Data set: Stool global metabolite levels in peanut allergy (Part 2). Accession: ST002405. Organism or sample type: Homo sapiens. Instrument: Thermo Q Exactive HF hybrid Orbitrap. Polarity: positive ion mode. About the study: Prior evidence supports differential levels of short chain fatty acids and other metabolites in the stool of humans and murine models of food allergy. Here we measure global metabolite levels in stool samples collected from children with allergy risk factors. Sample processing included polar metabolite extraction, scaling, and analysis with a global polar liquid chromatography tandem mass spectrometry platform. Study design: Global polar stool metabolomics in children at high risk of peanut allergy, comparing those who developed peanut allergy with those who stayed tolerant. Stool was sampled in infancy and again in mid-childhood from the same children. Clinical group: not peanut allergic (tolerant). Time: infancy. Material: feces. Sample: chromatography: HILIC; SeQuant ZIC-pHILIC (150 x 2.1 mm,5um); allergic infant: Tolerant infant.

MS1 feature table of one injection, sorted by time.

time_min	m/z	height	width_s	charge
3.58	607.316	2.9e5	9	-
3.58	327.217	2.9e5	17	-
3.58	605.299	2.8e5	9	-
3.58	328.222	2.7e5	15	-
3.58	293.212	2.5e5	11	-
3.58	456.370	2.4e5	16	1
3.58	387.254	2.3e5	14	-
3.58	332.218	2.2e5	14	-
3.58	325.200	2.2e5	14	-
3.58	414.286	1.9e5	8	-
3.58	310.202	1.7e5	8	-
3.58	185.117	1.7e5	19	-
3.58	354.228	1.7e5	11	-
3.58	468.248	1.6e5	12	-
3.58	360.274	1.6e5	8	-
3.58	441.283	1.5e5	11	-
3.58	368.245	1.5e5	8	-
3.58	337.252	1.5e5	11	-
3.58	292.212	1.5e5	12	-
3.58	336.192	1.5e5	9	-
3.58	424.236	1.5e5	11	-
3.58	399.275	1.4e5	10	-
3.58	220.097	1.4e5	21	-
3.58	337.176	1.4e5	15	-
3.58	292.158	1.3e5	13	-
3.58	443.300	1.3e5	11	-
3.58	414.284	1.2e5	28	-
3.58	395.244	1.2e5	14	-
3.58	416.263	1.2e5	15	-
3.58	469.353	1.0e5	22	-
3.58	332.244	9.9e4	10	-
3.58	438.284	8.3e4	15	-
3.61	426.480	4.6e5	20	1
3.61	440.299	3.5e5	19	1
3.61	416.300	3.3e5	17	-
3.61	307.165	2.2e5	13	-
3.61	359.229	1.3e5	16	-
3.61	412.306	1.2e5	9	-
3.61	850.601	1.2e5	12	-
3.61	397.259	1.2e5	15	-
3.61	400.180	1.2e5	17	-
3.61	215.164	1.0e5	15	-
3.61	404.301	9.1e4	6	-
3.61	376.233	6.6e4	28	-
3.65	192.160	3.2e5	21	-
3.65	637.446	2.7e5	16	-
3.65	390.301	2.4e5	13	-
3.65	513.301	2.2e5	13	-
3.65	513.298	2.2e5	16	-
3.65	263.138	1.7e5	26	-
3.65	416.266	1.4e5	15	-
3.65	428.423	1.3e5	17	-
3.65	443.320	1.2e5	21	-
3.65	372.238	1.2e5	18	-
3.65	456.297	1.2e5	21	-
3.65	373.403	8.8e4	13	-
3.65	269.186	8.2e4	13	-
3.65	304.165	7.9e4	10	-
3.68	258.149	4.2e5	18	1
3.68	263.140	1.7e5	30	-
3.68	425.242	1.7e5	14	-
3.68	194.103	1.5e5	12	-
3.68	249.127	1.3e5	19	-
3.68	198.128	1.1e5	10	-
3.68	362.255	1.0e5	11	-
3.68	90.056	9.6e4	29	-
3.68	222.149	9.0e4	14	-
3.68	167.107	8.3e4	6	-
3.68	398.253	7.8e4	20	-
3.68	358.222	6.7e4	19	-
3.68	305.149	6.7e4	15	-
3.71	198.059	5.0e5	14	-
3.71	174.113	4.8e5	22	-
3.71	117.103	4.6e5	14	-
3.71	185.129	3.2e5	16	-
3.71	173.075	2.1e5	14	-
3.71	564.362	1.5e5	13	-
3.71	400.143	1.1e5	13	-
3.71	247.167	1.0e5	8	-
3.71	386.165	1.0e5	24	-
3.71	425.292	9.0e4	9	-
3.71	146.060	8.8e4	12	-
3.71	864.656	7.0e4	15	-
3.71	838.551	6.6e4	9	-
3.71	418.280	6.5e4	17	-
3.71	290.196	6.4e4	17	-
3.71	146.118	6.4e4	19	-
3.71	198.112	6.4e4	9	-
3.74	426.166	2.6e5	25	-
3.74	136.022	2.1e5	9	-
3.74	327.218	1.5e5	8	-
3.74	364.270	8.6e4	17	-
3.74	405.102	8.3e4	9	-
3.77	238.092	3.0e5	18	-
3.77	165.049	2.4e5	13	-
3.77	90.092	8.6e4	11	-
3.77	239.139	7.1e4	13	-
3.77	234.134	7.0e4	12	-
3.77	114.070	6.7e4	10	-
3.80	442.315	3.6e5	38	-
